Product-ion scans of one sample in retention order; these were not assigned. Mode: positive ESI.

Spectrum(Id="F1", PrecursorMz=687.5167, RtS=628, ms2=[(684.560, 1), (684.614, 1), (685.437, 1), (685.555, 1), (687.516, 100)])

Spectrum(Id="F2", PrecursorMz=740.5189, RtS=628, ms2=[(419.251, 2), (460.281, 21), (461.285, 8), (485.303, 1), (673.476, 2), (674.487, 1), (699.495, 4), (700.502, 2), (701.506, 2), (736.541, 2), (737.556, 7), (738.562, 2), (740.520, 100)])

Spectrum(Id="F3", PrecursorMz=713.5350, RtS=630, ms2=[(310.282, 1), (337.257, 1), (673.481, 3), (674.484, 3), (675.484, 1), (713.532, 100)])

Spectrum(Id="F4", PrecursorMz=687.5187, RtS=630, ms2=[(175.150, 4), (308.297, 6), (309.281, 20), (327.311, 4), (414.303, 4), (684.514, 5), (684.636, 9), (685.389, 3), (685.555, 10), (687.517, 100)])

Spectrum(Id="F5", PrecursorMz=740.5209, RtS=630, ms2=[(419.258, 4), (436.284, 7), (437.286, 3), (460.285, 24), (461.285, 6), (462.270, 2), (483.292, 2), (675.487, 2), (699.490, 7), (700.501, 3), (701.488, 3), (720.555, 9), (721.561, 5), (737.553, 6), (738.448, 2), (738.561, 46), (740.521, 100)])

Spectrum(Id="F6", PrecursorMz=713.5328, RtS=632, ms2=[(675.487, 3), (711.161, 2), (713.534, 100)])

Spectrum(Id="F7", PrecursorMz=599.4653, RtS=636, ms2=[(312.330, 1), (362.273, 1), (487.342, 1), (596.511, 1), (597.514, 1), (599.464, 100)])

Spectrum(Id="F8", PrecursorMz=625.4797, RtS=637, ms2=[(384.250, 4), (393.974, 3), (477.988, 4), (540.009, 11), (541.009, 3), (558.018, 4), (622.029, 67), (623.032, 19), (623.501, 10), (625.481, 100)])

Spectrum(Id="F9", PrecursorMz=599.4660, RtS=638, ms2=[(145.104, 5), (287.194, 7), (312.329, 5), (331.076, 5), (596.498, 6), (597.398, 6), (597.506, 37), (599.468, 100)])

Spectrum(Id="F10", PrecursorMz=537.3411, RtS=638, ms2=[(95.086, 2), (121.108, 2), (242.248, 3), (256.269, 4), (264.273, 8), (266.288, 2), (270.272, 2), (280.301, 4), (281.302, 2), (282.281, 9), (283.273, 3), (284.294, 6), (298.315, 4), (299.313, 4), (522.526, 14), (535.466, 3), (537.341, 100)])

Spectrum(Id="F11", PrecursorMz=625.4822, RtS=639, ms2=[(475.996, 4), (477.992, 7), (540.006, 17), (558.019, 5), (622.029, 100), (623.032, 27), (625.481, 81)])

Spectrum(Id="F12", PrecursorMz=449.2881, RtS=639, ms2=[(187.037, 23), (447.433, 4), (449.290, 100)])

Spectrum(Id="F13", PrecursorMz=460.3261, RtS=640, ms2=[(184.891, 4), (194.030, 19), (195.045, 3), (460.327, 100)])

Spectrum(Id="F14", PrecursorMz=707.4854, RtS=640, ms2=[(325.207, 4), (639.494, 100), (640.502, 52), (641.497, 5), (705.527, 10), (707.487, 5)])

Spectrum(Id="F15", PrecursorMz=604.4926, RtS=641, ms2=[(334.240, 2), (348.270, 1), (349.261, 1), (362.268, 5), (363.272, 2), (364.269, 1), (380.272, 1), (547.477, 1), (549.490, 1), (601.481, 3), (601.545, 1), (602.491, 2), (602.596, 1), (604.491, 100)])

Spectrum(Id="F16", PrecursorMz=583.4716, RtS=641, ms2=[(326.270, 6), (340.288, 5), (581.366, 100), (583.470, 46)])

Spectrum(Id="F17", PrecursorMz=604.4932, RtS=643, ms2=[(187.148, 5), (252.271, 8), (323.195, 5), (348.251, 6), (601.477, 8), (601.526, 5), (601.599, 5), (602.486, 8), (602.553, 5), (604.492, 100)])

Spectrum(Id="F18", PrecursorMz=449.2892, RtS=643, ms2=[(187.039, 13), (447.287, 4), (449.289, 100)])

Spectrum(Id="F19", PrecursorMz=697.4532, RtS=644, ms2=[(80.949, 32), (82.947, 13), (147.117, 9), (149.042, 6), (158.082, 9), (161.136, 9), (201.165, 9), (215.183, 8), (264.162, 7), (292.190, 5), (321.260, 10), (339.266, 16), (340.280, 7), (355.076, 8), (414.302, 32), (563.523, 6), (626.476, 5), (639.499, 100), (640.501, 43), (641.498, 13), (694.528, 7), (695.536, 12)])

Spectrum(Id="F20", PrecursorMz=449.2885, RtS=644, ms2=[(175.033, 4), (187.038, 10), (447.282, 4), (449.289, 100)])

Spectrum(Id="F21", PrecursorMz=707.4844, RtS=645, ms2=[(80.950, 9), (277.219, 6), (287.205, 5), (356.071, 5), (357.072, 7), (431.085, 5), (479.352, 5), (639.498, 100), (640.498, 47), (641.505, 10), (675.493, 13), (676.494, 8), (704.563, 7), (705.539, 8), (705.836, 5)])

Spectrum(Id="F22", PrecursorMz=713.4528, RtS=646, ms2=[(80.950, 15), (147.118, 5), (149.135, 5), (158.080, 6), (177.129, 4), (201.167, 10), (211.150, 8), (215.183, 10), (229.161, 5), (243.178, 5), (266.176, 4), (318.212, 6), (321.257, 18), (339.271, 38), (340.269, 5), (414.301, 100), (415.305, 21), (653.515, 8), (675.496, 20), (676.492, 7), (711.461, 5), (713.444, 65)])

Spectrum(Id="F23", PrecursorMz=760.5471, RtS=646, ms2=[(167.074, 2), (419.241, 3), (476.281, 10), (477.281, 3), (701.513, 25), (702.511, 7), (757.400, 3), (757.471, 43), (758.475, 20), (760.544, 100)])

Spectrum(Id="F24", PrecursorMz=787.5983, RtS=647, ms2=[(187.038, 100), (188.042, 12), (623.555, 12), (624.552, 5), (675.494, 11), (743.475, 5), (787.600, 61)])

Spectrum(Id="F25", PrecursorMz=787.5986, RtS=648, ms2=[(187.038, 100), (188.042, 11), (623.551, 10), (624.556, 8), (675.499, 4), (787.599, 50)])

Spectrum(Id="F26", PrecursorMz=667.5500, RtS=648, ms2=[(233.191, 3), (277.215, 3), (353.275, 4), (382.355, 3), (664.587, 3), (665.540, 3), (667.549, 100)])

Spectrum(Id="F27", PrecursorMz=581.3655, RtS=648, ms2=[(71.088, 1), (85.104, 1), (282.286, 2), (312.290, 13), (313.299, 2), (316.324, 4), (317.333, 2), (340.324, 31), (341.324, 6), (513.386, 2), (564.572, 6), (565.573, 3), (579.471, 2), (581.366, 100)])

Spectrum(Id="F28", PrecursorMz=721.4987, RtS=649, ms2=[(419.256, 18), (675.495, 100), (676.496, 48), (677.500, 11), (685.439, 23), (719.589, 6)])

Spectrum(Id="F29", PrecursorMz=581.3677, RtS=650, ms2=[(111.044, 2), (287.200, 2), (312.290, 14), (317.332, 2), (340.323, 24), (341.326, 5), (513.383, 4), (514.393, 3), (564.574, 6), (579.433, 2), (579.512, 2), (581.367, 100)])

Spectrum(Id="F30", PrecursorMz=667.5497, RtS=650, ms2=[(135.121, 6), (383.142, 5), (439.205, 6), (495.265, 6), (496.276, 19), (552.327, 14), (608.395, 6), (608.464, 8), (664.485, 8), (664.603, 5), (665.494, 6), (665.535, 10), (665.617, 8), (667.552, 100)])

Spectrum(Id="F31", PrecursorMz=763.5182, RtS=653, ms2=[(101.072, 100), (102.076, 4), (701.510, 13), (702.513, 10), (703.517, 5), (760.575, 14)])

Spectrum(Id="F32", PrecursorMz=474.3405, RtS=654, ms2=[(208.044, 12), (209.052, 6), (385.169, 1), (471.338, 2), (474.341, 100)])

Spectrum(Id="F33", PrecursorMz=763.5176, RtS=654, ms2=[(98.069, 4), (101.073, 100), (102.077, 6), (167.071, 5), (419.257, 7), (701.509, 13), (702.515, 11), (704.517, 6), (760.477, 5), (760.571, 7), (761.478, 8), (761.555, 8)])

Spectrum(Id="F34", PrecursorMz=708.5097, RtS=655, ms2=[(294.249, 6), (311.300, 17), (420.261, 6), (495.271, 34), (496.275, 10), (497.269, 5), (551.330, 40), (552.335, 16), (553.346, 5), (607.387, 30), (608.395, 18), (609.404, 7), (637.516, 11), (638.518, 8), (639.513, 6), (663.454, 36), (664.458, 14), (675.515, 7), (706.143, 24), (706.497, 100), (706.811, 19), (707.000, 85)])

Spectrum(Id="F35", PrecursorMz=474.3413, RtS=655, ms2=[(208.045, 16), (209.052, 6), (210.053, 1), (474.342, 100)])

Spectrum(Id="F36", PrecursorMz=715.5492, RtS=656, ms2=[(413.195, 1), (460.281, 2), (675.501, 2), (713.445, 31), (713.571, 3), (715.549, 100)])

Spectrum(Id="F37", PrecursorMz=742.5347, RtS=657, ms2=[(419.252, 2), (420.260, 1), (460.281, 17), (461.289, 5), (463.354, 1), (681.547, 2), (701.508, 2), (703.528, 2), (704.537, 1), (739.565, 1), (740.170, 1), (740.567, 1), (740.659, 1), (742.535, 100)])

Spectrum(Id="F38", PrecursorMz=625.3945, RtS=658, ms2=[(477.990, 5), (540.007, 15), (558.021, 5), (622.030, 100), (623.030, 21), (625.392, 31)])

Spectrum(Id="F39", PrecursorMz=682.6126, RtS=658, ms2=[(296.259, 6), (495.266, 6), (551.336, 7), (607.387, 8), (608.390, 4), (615.485, 4), (616.500, 4), (625.407, 4), (679.527, 6), (680.523, 6), (680.592, 6), (682.613, 100)])

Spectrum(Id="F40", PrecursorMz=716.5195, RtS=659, ms2=[(460.281, 22), (461.284, 8), (462.284, 1), (463.358, 2), (713.443, 15), (713.555, 1), (714.448, 5), (714.547, 1), (716.520, 100)])

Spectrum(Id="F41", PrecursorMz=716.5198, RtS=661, ms2=[(460.280, 23), (461.284, 8), (462.286, 1), (713.447, 13), (714.452, 6), (716.520, 100)])

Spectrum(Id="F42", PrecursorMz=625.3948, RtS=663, ms2=[(477.993, 6), (540.009, 17), (622.029, 100), (623.031, 28), (625.393, 46)])

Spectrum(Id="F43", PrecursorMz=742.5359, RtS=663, ms2=[(95.088, 1), (460.281, 20), (461.287, 8), (463.371, 2), (541.422, 2), (615.493, 2), (616.503, 1), (701.509, 5), (702.519, 2), (739.588, 2), (740.171, 3), (740.505, 3), (740.700, 1), (740.833, 2), (742.534, 100)])

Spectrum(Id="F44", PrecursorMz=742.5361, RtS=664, ms2=[(460.283, 17), (461.281, 5), (462.284, 2), (463.357, 2), (701.507, 2), (702.520, 1), (739.583, 2), (740.569, 1), (741.010, 1), (742.536, 100)])

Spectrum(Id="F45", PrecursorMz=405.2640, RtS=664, ms2=[(293.137, 5), (405.265, 100)])

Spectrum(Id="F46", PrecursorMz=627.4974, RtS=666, ms2=[(355.069, 4), (624.038, 7), (625.393, 100), (625.539, 7), (627.497, 57)])

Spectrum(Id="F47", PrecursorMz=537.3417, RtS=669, ms2=[(156.074, 2), (171.064, 2), (256.264, 3), (281.298, 2), (282.281, 14), (283.282, 2), (476.512, 3), (535.323, 2), (535.498, 3), (537.340, 100)])

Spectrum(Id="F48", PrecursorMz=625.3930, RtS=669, ms2=[(477.988, 6), (540.008, 12), (622.030, 100), (623.030, 28), (625.392, 41)])

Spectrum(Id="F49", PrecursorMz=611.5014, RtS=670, ms2=[(610.541, 4), (611.501, 100)])

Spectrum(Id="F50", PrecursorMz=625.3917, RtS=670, ms2=[(477.993, 4), (540.007, 15), (558.015, 4), (622.028, 100), (623.033, 28), (625.392, 42)])

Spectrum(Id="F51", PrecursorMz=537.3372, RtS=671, ms2=[(282.279, 18), (283.284, 4), (294.284, 5), (311.290, 2), (475.512, 4), (476.507, 2), (537.341, 100)])

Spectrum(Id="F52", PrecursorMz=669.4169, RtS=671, ms2=[(226.952, 3), (311.315, 2), (416.320, 4), (603.489, 3), (604.492, 2), (615.501, 3), (666.462, 2), (666.618, 15), (667.447, 3), (667.554, 8), (667.615, 3), (669.420, 100)])

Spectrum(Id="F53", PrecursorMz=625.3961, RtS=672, ms2=[(477.994, 6), (540.005, 11), (622.029, 100), (623.033, 28), (623.464, 7), (625.394, 47)])

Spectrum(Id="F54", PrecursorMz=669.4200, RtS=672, ms2=[(90.978, 2), (311.293, 2), (603.488, 3), (666.522, 3), (666.617, 11), (667.183, 4), (667.397, 3), (667.458, 3), (667.520, 3), (667.560, 5), (667.625, 7), (669.420, 100)])

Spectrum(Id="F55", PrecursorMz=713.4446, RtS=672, ms2=[(237.079, 4), (355.073, 4), (460.285, 4), (642.512, 10), (643.511, 4), (710.565, 5), (711.461, 7), (711.578, 4), (711.712, 4), (713.444, 100)])

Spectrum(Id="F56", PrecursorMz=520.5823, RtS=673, ms2=[(256.265, 6), (282.303, 5), (460.490, 13), (517.544, 4), (518.505, 5), (518.554, 5), (520.582, 100)])

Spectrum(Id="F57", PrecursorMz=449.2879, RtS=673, ms2=[(111.038, 3), (187.040, 16), (200.201, 6), (228.231, 3), (447.276, 4), (449.289, 100)])

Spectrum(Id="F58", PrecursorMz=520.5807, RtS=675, ms2=[(268.302, 14), (278.249, 6), (292.262, 6), (460.487, 4), (518.438, 5), (518.564, 5), (520.584, 100)])

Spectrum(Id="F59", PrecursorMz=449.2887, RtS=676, ms2=[(187.039, 10), (447.308, 4), (449.290, 100)])

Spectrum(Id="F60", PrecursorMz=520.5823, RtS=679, ms2=[(97.102, 5), (240.275, 5), (268.300, 12), (278.255, 4), (518.563, 10), (520.583, 100)])

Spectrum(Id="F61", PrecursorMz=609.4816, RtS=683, ms2=[(266.285, 15), (327.229, 100), (328.232, 19), (340.363, 5), (588.617, 7), (609.482, 43)])

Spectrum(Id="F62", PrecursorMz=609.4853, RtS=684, ms2=[(266.285, 17), (267.299, 7), (327.228, 100), (328.230, 21), (340.365, 4), (588.601, 6), (589.607, 4), (609.479, 43)])

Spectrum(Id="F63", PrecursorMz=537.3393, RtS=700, ms2=[(133.101, 2), (185.143, 2), (256.265, 4), (281.295, 7), (282.282, 32), (283.286, 5), (284.290, 5), (299.309, 7), (311.305, 2), (475.510, 4), (476.512, 3), (519.472, 2), (535.324, 4), (537.341, 100)])

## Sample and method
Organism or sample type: Homo sapiens
Mass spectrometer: maXis
Preparation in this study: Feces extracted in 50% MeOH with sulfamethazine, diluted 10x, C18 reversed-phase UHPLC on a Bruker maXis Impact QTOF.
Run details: clinical group: HIV infection with opioid and methamphetamine addiction; material: feces; treatment: no buffer; method: C18 RP-UHPLC, Bruker maXis Impact; extract: 50% methanol
Dataset: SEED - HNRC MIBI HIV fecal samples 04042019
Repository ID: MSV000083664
